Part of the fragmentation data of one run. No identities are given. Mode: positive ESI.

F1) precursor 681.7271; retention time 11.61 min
70-100%:
681.7282
30-70%:
562.3890, 87.0500, 632.4509, 89.0627
10-30%:
677.4858, 144.0833, 233.0758, 409.2735, 605.4579, 628.9611, 407.1929, 654.1313, 132.9958

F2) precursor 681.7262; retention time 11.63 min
70-100%:
681.7239
10-30%:
117.0942, 511.3643, 667.4623, 678.4811, 678.7128, 562.3704, 569.3929, 634.4474, 533.3511, 563.4290, 272.8627, 387.2610, 367.2227

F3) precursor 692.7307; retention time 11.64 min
70-100%:
692.7338
10-30%:
255.0648, 350.2243, 584.3981, 689.7496, 612.9457, 375.2481, 186.1297, 499.3316, 555.8646, 599.2811, 155.1149, 411.2749, 655.9496

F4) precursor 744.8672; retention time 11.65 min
70-100%:
744.8675
30-70%:
725.8589, 725.5187, 726.1791
10-30%:
741.1929, 703.7345, 726.5148, 737.5280, 319.1801, 389.2608, 740.5242
0-10%:
453.9969, 577.4046, 725.6111

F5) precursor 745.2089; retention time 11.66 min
70-100%:
745.2052
10-30%:
725.5165, 726.1918, 725.8559, 741.5340
0-10%:
726.5272, 380.2690, 163.0075, 740.5166, 729.5173, 496.8567, 718.5025, 714.7612, 293.1944

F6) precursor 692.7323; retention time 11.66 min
70-100%:
692.7319
10-30%:
455.1761, 652.4104, 687.6255, 639.7677, 366.2453, 656.2040
0-10%:
432.2833, 438.3897, 158.0932, 400.2834, 598.4067, 677.9583, 276.6925

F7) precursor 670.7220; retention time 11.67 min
70-100%:
670.7210
30-70%:
667.4326
10-30%:
656.4658, 668.4330, 410.2685, 540.8760, 477.3142, 425.9586, 667.2211, 301.2139, 528.3597, 494.0247, 627.9409, 653.2028

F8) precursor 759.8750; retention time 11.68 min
70-100%:
759.8740
0-10%:
496.3353, 683.9868, 431.2943, 409.2817, 179.1195, 431.7898, 402.2741, 403.2667, 547.8788, 665.4885, 518.8554, 605.9083, 438.3004

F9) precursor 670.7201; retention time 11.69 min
70-100%:
670.7130
10-30%:
667.4138, 668.4193, 226.9532, 569.3901, 656.4590, 459.9739, 648.5928, 659.1235, 666.5880
0-10%:
460.3236, 432.7812, 468.8133, 374.2365

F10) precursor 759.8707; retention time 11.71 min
70-100%:
759.8689
0-10%:
525.3547, 460.3162, 496.3593, 714.7269, 315.2008, 447.3122, 380.2550, 706.1702, 467.3165, 389.2601, 489.3409, 409.2710, 547.3719

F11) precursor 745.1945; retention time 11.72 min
70-100%:
745.1915
0-10%:
467.3201, 409.2818, 725.8479, 157.1125, 737.5150, 380.2536, 496.3375, 725.5079, 612.4344, 554.3743, 351.2260, 525.3520, 438.7962

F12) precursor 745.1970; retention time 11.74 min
70-100%:
745.1973
0-10%:
438.2952, 725.8491, 409.2742, 737.5239, 447.3031, 467.3186, 725.5029, 726.1845, 738.5283, 389.2577, 467.8197, 525.3592, 496.3411

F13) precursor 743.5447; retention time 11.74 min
70-100%:
409.2765, 740.0068
30-70%:
740.5101, 438.8002, 740.7607, 467.3209, 175.1414, 117.0925, 611.9194, 409.7743, 740.1943, 447.3028, 380.2630, 313.2079

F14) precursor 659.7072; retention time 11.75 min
70-100%:
659.7052
10-30%:
656.2023, 108.0891, 590.0557
0-10%:
537.3669, 642.3029, 431.2965, 475.3368, 352.8828, 553.3782, 158.9692, 533.8500, 490.3282, 548.3722

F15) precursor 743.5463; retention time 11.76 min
70-100%:
409.2787, 496.3434
30-70%:
409.7782, 438.3019, 117.0946, 467.3246, 737.5198, 554.3776, 186.1319, 371.2508, 468.3266, 554.8854, 524.3651, 447.3075

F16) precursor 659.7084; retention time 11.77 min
70-100%:
659.7131
10-30%:
656.4730, 323.0475, 108.0905, 497.3455, 554.3793, 475.3343
0-10%:
255.0714, 389.2335, 444.2964, 445.3076, 541.3580, 143.0933, 439.2996

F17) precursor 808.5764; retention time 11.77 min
70-100%:
808.5743
10-30%:
760.2057, 759.8783, 760.5403, 759.5455, 760.8934
0-10%:
804.8936, 165.1046, 238.8187, 342.7333, 402.2680, 649.4664, 745.5352, 582.4001

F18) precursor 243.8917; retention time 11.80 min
70-100%:
242.2931
30-70%:
142.1633, 130.1633
10-30%:
124.0885, 186.2287, 107.0896, 212.0479, 143.9629, 242.1857, 100.1155, 192.8837, 187.2335, 99.9525, 185.2152

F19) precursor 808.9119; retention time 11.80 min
70-100%:
808.9113
10-30%:
759.8759, 744.8774, 760.2091, 759.5350, 438.2900, 760.5425
0-10%:
745.9070, 115.0819, 761.2020, 519.3345, 589.4169, 409.7834, 745.5379

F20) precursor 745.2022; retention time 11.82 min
70-100%:
745.2023
0-10%:
467.3262, 409.2793, 447.3087, 563.3934, 438.3016, 380.2575, 389.2607, 467.8231, 525.3699, 157.1139, 233.1808, 438.7983, 729.2609

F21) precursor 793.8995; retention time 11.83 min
70-100%:
793.9000, 745.5330
30-70%:
744.8564, 745.1964
10-30%:
745.8692, 380.2618, 746.2209
0-10%:
686.6375, 216.9304, 707.2677, 719.7679, 338.2293, 670.4858, 641.4301

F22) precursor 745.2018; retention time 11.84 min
70-100%:
745.2009
0-10%:
447.3050, 438.2998, 409.2735, 389.2617, 467.3224, 380.2561, 380.7596, 496.3420, 409.7851, 342.2337, 505.3506, 331.2157, 438.8060

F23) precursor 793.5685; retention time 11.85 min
70-100%:
793.5664
30-70%:
745.2016, 744.8655, 745.5312
10-30%:
745.8701
0-10%:
482.3307, 438.3085, 746.2068, 496.3226, 745.2819, 489.8379, 758.9382, 342.2355, 751.5573

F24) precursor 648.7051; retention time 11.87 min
70-100%:
648.7050
10-30%:
444.1738, 115.0836, 388.2551, 363.2300
0-10%:
295.2089, 576.4064, 256.1523, 359.2325, 536.0263, 189.0157, 598.4441, 242.9882, 438.2887

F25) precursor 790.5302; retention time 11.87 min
70-100%:
745.2015, 745.5355, 744.8622
30-70%:
745.8688
10-30%:
746.2078, 745.6145, 569.8895, 496.3450
0-10%:
786.5537, 569.4117, 738.5361, 315.1969, 424.2873, 163.0092

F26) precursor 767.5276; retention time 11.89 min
70-100%:
745.5298, 744.8671, 745.1990
30-70%:
745.8710
10-30%:
764.5471, 746.2025, 226.9647, 764.2281, 764.8765, 568.9659, 705.6999, 746.5627, 765.3998, 402.2696

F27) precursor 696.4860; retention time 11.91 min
70-100%:
696.4849
10-30%:
493.3027, 201.1423, 670.9595, 599.9368, 402.2648, 468.3095, 351.7392, 436.2999, 648.9439, 659.4386, 692.9818, 410.2948, 685.9656

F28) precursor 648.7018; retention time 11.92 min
70-100%:
648.6993
10-30%:
467.3113
0-10%:
635.0997, 634.4335, 175.1379, 99.0835, 229.0644, 468.3278, 562.3802, 634.5988, 379.2339, 327.2363, 511.4304, 534.7629

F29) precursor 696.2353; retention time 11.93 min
70-100%:
696.2336
10-30%:
483.3287, 490.8224, 259.1792, 387.2625, 494.0162, 681.9858, 423.1248, 396.2494, 367.9336, 685.0263, 425.9634, 540.3563, 339.8827

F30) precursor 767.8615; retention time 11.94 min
70-100%:
745.1959
30-70%:
745.5327, 744.8672, 745.8612, 764.5389
10-30%:
764.8768, 765.5441, 765.2216, 764.2079, 142.9433, 99.0815, 247.8200
0-10%:
764.0925, 175.1379

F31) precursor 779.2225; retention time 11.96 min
70-100%:
779.2218
10-30%:
273.1931
0-10%:
738.5174, 774.2325, 777.0428, 351.7384, 760.2120, 528.3788, 344.2510, 491.3272, 605.4160, 489.3266, 663.4761, 670.9836

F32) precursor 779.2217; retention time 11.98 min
70-100%:
779.2216
0-10%:
459.3044, 489.3366, 373.2417, 402.2660, 175.1391, 776.5811, 468.2951, 525.3699, 438.8158, 759.2153, 776.8064, 464.3756, 452.3015

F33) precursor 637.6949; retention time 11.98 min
70-100%:
637.6941
10-30%:
163.0013, 453.2956, 409.7776, 403.2529
0-10%:
409.2834, 294.9548, 374.2372, 429.7961, 454.4264, 431.8096, 265.9730, 408.7647, 337.7056

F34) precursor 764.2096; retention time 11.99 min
70-100%:
764.2140
10-30%:
744.8573, 745.5319, 745.1951, 380.2490, 554.3759, 467.3245, 738.5253, 158.9669, 247.8452, 735.9250, 729.0006, 760.8925, 421.9644

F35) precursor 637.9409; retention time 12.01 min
70-100%:
637.9436
10-30%:
90.9772, 583.3951, 634.1658, 634.0056, 547.3809, 460.8120, 391.2290, 574.7365, 313.2100, 458.3147, 560.7161, 576.3865, 388.2515

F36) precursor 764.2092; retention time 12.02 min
70-100%:
764.2061
10-30%:
745.2129, 744.8560
0-10%:
745.5383, 496.3357, 331.2111, 745.8731, 760.5361, 467.3187, 409.2715, 380.2497, 371.2442, 371.8052, 438.8011

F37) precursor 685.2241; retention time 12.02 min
70-100%:
685.2286
10-30%:
475.3211, 359.2254, 548.3620, 410.2717, 343.2238, 81.0734, 648.6810, 635.9443, 426.2942, 445.3002, 454.3080, 648.4536, 402.9359

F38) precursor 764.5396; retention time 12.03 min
70-100%:
764.5403
0-10%:
745.5211, 524.3448, 409.2765, 408.2592, 744.8480, 737.5184, 745.1937, 526.3564, 559.2744, 400.2782, 233.1787, 547.6944, 380.7631

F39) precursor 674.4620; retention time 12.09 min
70-100%:
674.4675
30-70%:
117.0939, 439.9570, 435.2909, 642.9396, 397.2794, 415.7802, 415.9494
10-30%:
644.5778, 633.9272, 672.5433, 473.1703, 598.4082, 637.2300

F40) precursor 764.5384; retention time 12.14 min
70-100%:
764.5388
0-10%:
525.3564, 438.2968, 467.3168, 583.9014, 409.7765, 447.3020, 641.4630, 409.2779, 496.3349, 380.7559, 438.8038, 175.1357, 468.3173

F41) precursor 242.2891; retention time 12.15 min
70-100%:
142.1634, 242.2887
30-70%:
184.2130
10-30%:
100.1148, 185.2149, 186.2258, 158.9665, 99.0687, 184.1061, 198.2319, 130.1602, 114.9609, 199.0809
0-10%:
121.0942

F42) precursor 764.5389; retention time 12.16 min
70-100%:
764.5402
0-10%:
467.3129, 409.2733, 505.3504, 313.2070, 389.2596, 380.2618, 554.8787, 117.0907, 351.2294, 679.4698, 525.8716, 525.3625, 563.3951

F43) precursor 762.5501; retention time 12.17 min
70-100%:
438.2984, 438.7951, 467.8127, 496.3340, 612.9243, 175.1353, 554.3837, 380.2517, 389.2618
30-70%:
525.3664, 409.2699, 584.4032, 233.1803, 157.1052

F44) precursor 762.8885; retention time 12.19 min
70-100%:
409.2706, 351.2343, 496.3369, 612.4189, 525.8610, 467.3167
30-70%:
554.3882, 737.5165, 468.3171, 117.0962, 679.4680, 505.3593, 247.8305, 553.8805

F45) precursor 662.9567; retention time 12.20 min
70-100%:
662.9568
30-70%:
238.9976, 389.2650, 659.1246
10-30%:
227.0092, 583.9160, 510.8374, 660.2173, 482.8267, 421.2831, 435.2995, 90.9799, 450.3254, 158.9715

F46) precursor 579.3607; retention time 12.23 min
70-100%:
579.3597
10-30%:
373.2296, 496.3304, 327.2289, 255.0641, 409.2760, 163.0049, 395.0402, 319.2005, 423.3586
0-10%:
375.0305, 213.0164, 377.1432, 155.0682

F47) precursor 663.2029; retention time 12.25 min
70-100%:
663.2086
10-30%:
255.0654, 661.4552, 186.1323, 409.2610, 467.3120, 351.7251, 602.7811, 453.2998, 660.2065, 405.9322, 659.9460, 429.2894, 519.3553

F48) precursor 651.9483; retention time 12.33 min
70-100%:
651.9457
10-30%:
583.4064, 554.3788, 389.2577, 649.1281, 373.2446, 644.4818, 179.1181, 648.7838, 510.3473, 410.2576, 216.1349, 218.0212, 556.3718

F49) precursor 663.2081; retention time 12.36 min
70-100%:
663.2046
10-30%:
606.4131, 402.2677, 646.3405, 659.7010, 394.7436, 540.8760, 175.1626, 397.2596, 449.2891, 493.3096, 438.2962, 482.6516, 489.3257

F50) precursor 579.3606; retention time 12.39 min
70-100%:
579.3641
10-30%:
327.2313, 184.9006, 444.2378, 90.9780, 296.9324, 271.1246, 323.2052, 330.1795, 327.2924, 393.1185, 117.0876, 289.1193, 235.0618

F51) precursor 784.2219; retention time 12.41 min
70-100%:
784.2194
10-30%:
764.5433, 764.1854, 380.2484, 765.2079, 699.9888, 525.3749, 498.3610, 313.2052, 379.2580, 347.1977, 641.4229, 487.3366, 496.8393

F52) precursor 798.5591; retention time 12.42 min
70-100%:
798.5638
10-30%:
389.2220
0-10%:
476.2881, 458.3639, 372.7486, 749.8768, 460.3101, 460.7931, 699.5146, 314.2052, 213.0483, 576.3892, 344.2259, 729.8212

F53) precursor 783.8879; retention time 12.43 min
70-100%:
783.8873
10-30%:
409.2787, 525.8658
0-10%:
380.2629, 496.8349, 505.3510, 247.8366, 763.9210, 438.2949, 759.6631, 782.2218, 409.2032, 765.2198, 438.7993

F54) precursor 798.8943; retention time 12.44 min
70-100%:
798.8933
30-70%:
438.2991, 547.8705
10-30%:
679.4487, 101.0954, 373.2328, 387.2396, 432.7812, 467.3090, 422.2873, 489.8276, 584.0646, 554.3622, 634.4279

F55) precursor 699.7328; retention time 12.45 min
70-100%:
699.7305
10-30%:
504.3339, 541.8520, 226.9523, 695.9694, 476.5696, 430.9427, 398.1833, 163.0073, 469.6555, 671.4869, 680.4567, 424.2686, 328.7105

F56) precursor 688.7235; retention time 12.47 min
70-100%:
688.7247
30-70%:
652.4618
10-30%:
108.0903, 388.2571, 685.9567, 468.2928, 685.7744, 590.3894, 175.1350, 316.1952, 337.7315, 418.7769, 464.2939, 440.3196

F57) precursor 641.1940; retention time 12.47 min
70-100%:
641.1914
30-70%:
373.2350
10-30%:
620.4202, 599.3983, 469.6552, 435.5298, 496.3473, 198.1173, 540.3764, 240.8201, 380.7610, 613.9210, 266.7296, 409.2592

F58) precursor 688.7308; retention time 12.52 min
70-100%:
688.7236
10-30%:
497.3300, 657.4360, 328.2133, 635.4399, 651.9526, 102.0571, 438.7970, 525.8588, 417.2287, 402.2638, 468.8112, 674.2097, 158.8713

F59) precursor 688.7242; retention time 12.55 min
70-100%:
688.7183
10-30%:
409.2676, 482.3199, 626.1976
0-10%:
686.9730, 148.9919, 627.9503, 453.7781, 640.9542, 651.9387, 650.9734, 364.1992, 484.2953, 359.2196

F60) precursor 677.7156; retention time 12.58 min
70-100%:
677.7147
30-70%:
371.2321
10-30%:
239.1602, 673.1255, 662.4351, 429.8000, 516.3602, 366.2352, 473.7309, 157.1095, 377.9151, 408.7767, 226.9550, 328.2347

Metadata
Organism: Mus musculus
Instrument: maXis
Time: day of treatment: d3
Treatment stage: Treatment
Treatment: GOS in drinking water
Material: feces
Method: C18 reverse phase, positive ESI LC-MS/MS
